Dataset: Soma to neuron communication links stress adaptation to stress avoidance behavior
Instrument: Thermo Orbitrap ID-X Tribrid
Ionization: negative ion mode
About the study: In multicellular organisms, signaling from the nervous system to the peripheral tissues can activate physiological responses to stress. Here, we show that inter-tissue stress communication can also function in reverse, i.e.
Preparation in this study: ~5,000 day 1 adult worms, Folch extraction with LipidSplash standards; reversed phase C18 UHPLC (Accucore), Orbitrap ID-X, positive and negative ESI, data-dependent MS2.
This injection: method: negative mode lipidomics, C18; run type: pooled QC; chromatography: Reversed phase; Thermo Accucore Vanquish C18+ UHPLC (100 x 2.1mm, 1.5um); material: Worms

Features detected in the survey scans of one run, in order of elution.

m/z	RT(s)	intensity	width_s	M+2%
403.3063	1221	4.7e4	98	-
1008.8347	1223	2.7e5	7	23
950.7075	1223	5.4e4	9	-
916.5730	1224	1.5e5	5	-
975.8221	1224	7.8e4	5	-
921.7535	1224	4.9e4	6	-
892.5167	1225	9.9e4	6	-
467.3027	1225	6.8e4	88	-
1024.8293	1225	4.8e4	11	-
919.7597	1225	4.6e4	12	-
955.7806	1225	4.4e4	8	-
964.7238	1228	5.0e4	6	-
283.2554	1231	5.3e4	18	-
1022.8499	1231	4.3e4	13	-
1008.8356	1233	1.2e5	6	-
535.5457	1234	8.8e4	6	-
549.5612	1234	4.8e4	38	-
968.5474	1235	3.9e5	5	-
1006.4936	1235	2.0e5	5	-
451.3246	1235	5.5e4	44	-
949.7486	1237	1.0e5	6	-
1010.8482	1237	7.6e4	9	-
952.7239	1237	5.8e4	8	-
925.7053	1237	4.6e4	6	-
263.9398	1238	6.7e4	44	-
932.8275	1241	1.3e5	4	-
963.7643	1241	6.4e4	7	-
944.6036	1241	5.2e4	4	-
983.8116	1242	6.6e4	10	-
920.5475	1243	4.9e4	4	-
925.7492	1243	4.3e4	5	-
368.2415	1245	4.4e4	33	-
937.7709	1247	2.3e5	9	25
951.7645	1247	5.0e4	11	26
963.7641	1249	5.9e4	5	-
996.5783	1251	1.0e5	4	-
937.5368	1251	8.1e4	4	-
913.7493	1251	4.9e4	4	-
916.8323	1251	8.4e4	4	-
917.5478	1251	4.7e4	3	-
